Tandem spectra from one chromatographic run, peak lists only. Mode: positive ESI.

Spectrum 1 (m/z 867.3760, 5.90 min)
437.189	5
453.169	100
454.168	19
455.169	13

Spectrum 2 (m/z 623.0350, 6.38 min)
289.943	9
290.931	6
331.953	14
351.963	8
393.971	23
395.970	5
413.976	14
415.969	15
455.988	18
457.978	7
475.992	20
477.989	44
478.992	5
540.006	97
541.011	11
558.017	36
559.017	5
623.031	100

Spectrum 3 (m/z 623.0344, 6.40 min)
289.942	7
291.943	4
331.955	9
351.960	7
353.954	6
393.972	18
395.970	4
413.978	16
415.973	9
455.986	15
457.982	6
475.993	21
477.990	35
540.007	86
541.011	15
558.018	28
559.017	4
623.034	100

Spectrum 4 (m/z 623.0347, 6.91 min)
289.944	6
291.941	5
331.953	16
351.960	10
353.953	6
393.969	28
395.964	6
413.978	18
415.972	16
455.986	21
457.981	8
475.994	23
477.989	46
478.987	6
540.006	100
541.010	15
558.018	37
623.032	99

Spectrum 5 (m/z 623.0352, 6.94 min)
274.935	4
331.955	10
333.953	4
351.957	8
373.967	4
393.971	16
395.971	5
413.978	16
415.974	13
455.985	23
457.982	7
475.993	22
477.991	32
478.989	5
540.006	100
541.007	10
558.017	29
623.032	87

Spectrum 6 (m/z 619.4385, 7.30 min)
287.948	5
289.941	5
291.943	4
329.958	6
331.955	8
333.945	5
351.961	6
353.956	6
393.971	21
411.982	5
413.979	8
415.968	11
455.984	11
475.997	20
477.987	43
540.006	100
541.010	10
558.015	32

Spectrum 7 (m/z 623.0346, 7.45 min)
289.944	6
331.952	11
349.963	5
351.961	7
353.954	5
393.971	17
413.977	15
415.974	13
455.987	18
457.983	5
475.994	20
477.989	36
478.987	5
540.006	95
541.008	12
558.020	29
559.018	5
623.033	100

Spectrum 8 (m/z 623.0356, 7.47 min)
287.948	5
331.954	11
351.960	7
353.958	5
373.965	5
393.972	18
413.976	12
415.973	13
455.987	14
457.978	6
475.992	19
477.990	33
478.984	5
540.006	94
541.004	9
558.016	32
559.025	5
623.032	100

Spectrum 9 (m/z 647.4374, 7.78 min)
290.939	4
644.000	5
647.436	100

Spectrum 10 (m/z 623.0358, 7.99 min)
245.942	6
289.942	10
290.924	6
331.954	16
351.963	6
353.957	6
393.972	22
395.965	7
413.978	14
415.972	12
416.960	4
455.991	14
475.995	22
477.990	29
540.005	96
541.007	13
558.017	35
623.032	100

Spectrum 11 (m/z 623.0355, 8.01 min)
287.948	6
289.945	9
290.927	6
331.953	11
351.962	6
391.976	6
393.969	18
413.977	18
415.971	17
455.986	25
475.993	24
477.988	45
478.997	5
540.006	100
541.009	15
558.017	26
559.018	7
623.034	90

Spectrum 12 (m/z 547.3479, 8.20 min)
124.081	5
282.784	5
283.261	69
284.266	39
387.205	5
460.373	5
509.278	11
547.345	100

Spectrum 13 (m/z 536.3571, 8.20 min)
95.088	6
151.139	5
221.137	6
244.018	7
283.264	100
284.264	18
443.277	6
463.249	6

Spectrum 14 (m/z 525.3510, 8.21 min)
89.058	9
111.118	4
133.085	8
283.264	100
284.268	15
347.178	4
385.218	4
522.586	4

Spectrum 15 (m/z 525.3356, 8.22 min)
85.097	2
95.090	2
109.103	2
133.089	7
134.088	2
177.111	2
189.009	2
205.006	2
225.015	2
283.263	70
284.267	13
330.184	2
331.222	3
375.171	2
422.761	2
525.334	100

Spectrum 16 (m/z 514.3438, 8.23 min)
89.058	4
109.099	4
125.095	5
133.085	7
235.114	5
281.241	4
283.265	100
284.266	28
328.237	4
377.207	4
396.886	5

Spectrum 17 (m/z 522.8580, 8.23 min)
133.091	3
166.087	3
177.115	4
239.240	5
283.261	100
284.266	11
353.270	3
455.315	3
481.275	4
482.259	3

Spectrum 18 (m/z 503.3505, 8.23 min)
89.063	4
133.086	11
177.111	5
179.115	4
179.179	4
283.263	100
284.267	19
285.261	4
403.183	3

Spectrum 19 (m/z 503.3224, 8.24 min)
89.060	4
131.065	3
133.084	6
165.024	3
177.114	9
179.009	3
199.124	3
283.263	100
284.266	27
503.318	33

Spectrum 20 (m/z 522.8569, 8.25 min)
133.081	4
144.078	5
149.135	4
210.112	3
221.139	6
235.086	4
283.262	100
284.268	31
285.267	4
353.262	5
359.253	4
365.203	4
443.251	4

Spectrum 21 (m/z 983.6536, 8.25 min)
177.112	5
283.263	8
353.231	5
394.093	5
824.976	4
983.650	100

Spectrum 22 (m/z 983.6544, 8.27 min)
133.090	3
283.264	7
303.153	2
444.993	3
924.583	3
983.643	100

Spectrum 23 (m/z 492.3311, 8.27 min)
82.068	3
95.085	3
133.087	5
158.962	3
177.109	3
185.084	3
221.136	3
283.263	100
284.266	28
377.224	5
429.251	2
481.262	3

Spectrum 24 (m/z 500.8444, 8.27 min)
97.103	2
133.087	4
139.111	3
155.070	2
188.101	2
265.160	2
281.250	2
283.263	100
284.267	33
285.271	5
309.194	2
353.273	2
377.213	6
421.252	2
481.257	3
499.292	3

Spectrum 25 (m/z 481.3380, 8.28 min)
85.104	3
87.044	2
125.083	2
133.084	4
134.019	3
134.093	2
239.146	2
283.227	2
283.262	100
284.265	21
285.270	6

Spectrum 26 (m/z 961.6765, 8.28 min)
133.086	5
177.114	11
283.265	100
284.268	13
285.275	4
327.292	6
665.939	4
711.003	5
725.538	5

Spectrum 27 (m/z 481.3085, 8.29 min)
83.085	2
89.059	6
124.015	2
133.082	2
177.115	3
206.902	2
221.141	2
239.239	3
282.999	1
283.264	67
284.267	17
481.307	100

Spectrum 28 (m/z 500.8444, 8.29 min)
143.142	4
151.075	4
177.112	9
200.024	4
210.119	4
211.095	4
226.958	7
283.263	100
284.265	26
481.760	4
498.467	4
499.295	4

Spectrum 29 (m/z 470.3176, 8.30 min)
89.061	3
133.087	3
177.116	3
283.264	100
284.267	29
313.163	3
333.186	5
353.268	6
377.212	3
403.225	3
421.259	3

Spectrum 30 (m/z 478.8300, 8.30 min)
102.063	2
133.085	8
155.066	2
160.104	2
177.113	3
218.096	2
280.268	2
283.175	2
283.265	100
284.267	17
309.196	3
333.183	2
364.177	6
452.011	2

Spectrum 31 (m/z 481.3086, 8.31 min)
109.102	1
283.263	11
284.264	3
285.263	1
478.306	1
478.810	1
481.306	100

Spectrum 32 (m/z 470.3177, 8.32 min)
81.073	2
95.087	3
109.104	5
133.081	2
283.262	100
284.266	20
333.190	6
377.220	4
421.248	3
427.264	2

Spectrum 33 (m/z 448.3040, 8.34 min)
89.059	4
95.090	3
109.101	4
111.081	3
133.084	3
161.127	3
283.262	100
284.235	3
284.266	13
285.266	3
377.226	5

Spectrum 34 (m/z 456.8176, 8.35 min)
85.106	4
111.122	4
137.130	4
262.124	4
283.261	100
284.267	8

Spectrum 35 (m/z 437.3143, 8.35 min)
89.061	5
109.103	3
133.088	7
136.095	3
139.151	4
177.112	6
239.237	4
283.170	3
283.262	100
284.267	21

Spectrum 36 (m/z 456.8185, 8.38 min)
109.102	21
218.098	27
283.262	100
284.265	38
288.151	18
307.184	16
322.829	18
405.124	19

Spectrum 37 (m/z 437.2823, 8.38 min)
87.045	9
133.086	19
175.097	8
265.254	11
283.196	9
283.264	100
284.261	11
285.270	12
388.337	7
434.957	9
437.279	93

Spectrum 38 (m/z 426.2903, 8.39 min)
82.074	6
97.063	6
118.972	6
133.085	5
283.263	100
284.268	16
285.269	7
317.209	6
377.222	6
424.380	6

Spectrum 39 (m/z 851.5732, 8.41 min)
284.267	1
851.570	100

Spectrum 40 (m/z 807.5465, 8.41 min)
284.268	1
807.543	100

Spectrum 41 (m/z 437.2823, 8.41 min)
200.883	19
283.261	16
310.838	15
437.279	100

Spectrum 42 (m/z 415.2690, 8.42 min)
91.053	20
100.043	18
133.087	25
259.904	19
268.260	19
283.264	100
284.262	20
413.326	36

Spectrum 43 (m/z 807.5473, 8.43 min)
807.542	100

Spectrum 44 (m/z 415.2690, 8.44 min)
155.052	15
172.061	100
283.267	46
284.180	25
299.100	18

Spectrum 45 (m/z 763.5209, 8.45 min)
283.263	1
763.517	100

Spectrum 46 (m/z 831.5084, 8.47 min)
111.117	4
177.110	4
283.260	12
284.265	5
320.829	4
763.515	100
764.519	53
765.520	15
797.446	5

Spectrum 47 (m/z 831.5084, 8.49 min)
222.135	4
283.264	20
284.273	6
471.170	5
547.293	5
719.506	4
720.566	5
763.513	100
764.514	40
765.530	12

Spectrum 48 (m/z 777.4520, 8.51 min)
226.957	2
383.020	2
480.200	2
497.217	2
719.493	100
720.493	25
721.491	12

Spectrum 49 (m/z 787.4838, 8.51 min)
199.988	4
255.051	4
262.886	4
283.262	24
503.254	4
609.045	4
614.863	5
719.490	100
720.495	40
721.490	18
721.690	4
722.502	6

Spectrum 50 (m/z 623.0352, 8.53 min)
204.977	4
269.937	6
331.955	10
351.962	6
353.955	5
393.972	17
413.977	13
415.975	12
455.986	17
457.981	6
475.993	18
477.988	41
478.995	5
540.007	82
541.013	13
558.019	22
559.019	5
623.032	100

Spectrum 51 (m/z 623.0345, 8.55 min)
125.994	6
283.263	31
289.942	6
331.954	10
351.963	11
393.969	19
395.971	6
413.977	13
415.972	10
416.963	5
455.988	14
457.980	7
475.993	18
477.989	30
540.007	87
541.015	9
558.015	25
623.030	100

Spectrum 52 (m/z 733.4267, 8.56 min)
135.008	3
675.467	100
676.468	41
676.535	6
677.467	6
733.417	4

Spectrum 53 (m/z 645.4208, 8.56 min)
242.841	5
645.415	100

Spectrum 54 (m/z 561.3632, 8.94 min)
133.087	3
146.025	5
158.964	3
226.953	3
311.295	30
312.297	10
313.297	3
346.230	3
419.226	3
559.120	2
559.395	3
559.512	3
561.358	100

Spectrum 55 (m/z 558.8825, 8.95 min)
131.072	9
177.107	8
267.266	10
311.294	100
312.294	20
419.219	8

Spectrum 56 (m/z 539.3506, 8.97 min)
89.058	1
110.104	1
123.123	1
131.069	1
137.061	1
163.985	1
212.062	1
279.164	1
282.276	1
299.318	1
311.294	38
312.297	10
313.272	1
329.956	1
397.218	1
415.240	1
483.362	1
539.348	100

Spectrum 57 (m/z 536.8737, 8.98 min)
95.086	5
97.102	5
133.081	5
200.865	4
282.278	4
283.169	4
299.309	6
311.292	100
312.298	32
313.301	4
437.247	4
499.323	4
512.987	4

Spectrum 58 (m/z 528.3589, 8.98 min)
222.137	6
311.294	100
312.295	18
525.289	6

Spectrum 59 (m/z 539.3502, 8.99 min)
93.073	1
133.087	1
166.090	1
177.110	1
200.958	1
282.279	1
283.265	1
311.293	11
312.302	2
421.223	1
539.348	100

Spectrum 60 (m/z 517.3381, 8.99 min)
89.059	5
118.035	5
133.087	18
278.103	5
309.897	5
311.293	100
312.296	30
313.301	10
517.333	65

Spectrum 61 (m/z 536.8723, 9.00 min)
133.090	8
144.076	6
162.904	6
177.110	9
189.007	5
221.138	5
233.035	5
281.296	5
311.295	100
312.294	17
525.289	5
535.323	6

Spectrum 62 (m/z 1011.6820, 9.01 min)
87.044	5
89.058	6
311.292	10
358.862	6
1011.685	100

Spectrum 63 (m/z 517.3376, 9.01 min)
133.088	1
177.112	1
311.294	11
312.296	4
515.351	1
517.335	100

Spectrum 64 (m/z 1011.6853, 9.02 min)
133.087	5
178.116	3
311.297	6
312.299	4
536.138	3
546.865	3
670.006	3
1011.681	100

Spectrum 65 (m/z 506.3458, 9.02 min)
81.066	3
89.061	7
95.088	4
111.115	4
133.088	4
137.144	4
151.083	3
240.232	4
309.373	4
311.294	100
312.299	22
313.297	3
333.183	5
421.231	9

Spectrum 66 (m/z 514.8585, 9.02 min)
89.058	5
95.082	5
109.107	5
133.088	5
176.071	6
177.110	6
209.080	4
213.075	7
255.952	4
265.167	8
278.988	5
283.180	5
311.294	100
312.298	28
334.035	4
500.314	4

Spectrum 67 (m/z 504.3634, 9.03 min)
89.058	9
96.924	6
97.069	5
133.087	11
135.002	4
166.071	4
175.098	5
177.107	6
184.889	8
311.295	100
312.300	27
318.870	5
379.199	5
463.268	6
485.263	5

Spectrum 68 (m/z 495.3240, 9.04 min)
89.057	2
95.090	3
96.094	3
97.097	2
131.071	3
133.086	9
135.091	2
168.003	4
179.118	2
186.943	3
221.129	2
274.959	2
311.295	86
312.294	16
313.307	7
354.963	3
411.041	2
495.319	100

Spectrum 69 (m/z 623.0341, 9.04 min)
269.940	6
289.945	7
331.955	5
353.954	4
393.969	11
413.977	13
415.974	13
416.961	4
455.986	13
457.976	5
475.996	17
477.000	4
477.988	41
540.007	79
541.009	8
558.020	29
602.031	5
623.032	100

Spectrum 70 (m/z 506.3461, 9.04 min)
90.978	4
97.100	5
177.167	4
190.903	4
269.808	4
311.295	100
312.296	26

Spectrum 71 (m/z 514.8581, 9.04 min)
128.960	8
133.089	19
135.009	8
144.080	12
147.033	10
209.072	8
239.144	8
311.293	100
312.298	10
377.216	9
419.226	8
512.409	10

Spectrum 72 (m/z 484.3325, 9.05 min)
95.086	4
133.090	7
177.109	5
269.817	4
302.812	5
311.293	100
312.298	26
320.156	4
333.196	4
346.798	4
390.915	4

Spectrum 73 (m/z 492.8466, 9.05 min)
95.082	5
133.089	15
162.054	5
178.094	6
184.896	10
254.146	6
267.272	6
311.296	100
312.295	19
313.304	8
379.062	5

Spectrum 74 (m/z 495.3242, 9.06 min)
311.293	7
312.300	2
495.323	100

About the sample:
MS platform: maXis
Treatment: Glycocholic acid
Time: 0 h
Setting: bioreactor
Data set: Bile Acid Bioreactor Samples
MassIVE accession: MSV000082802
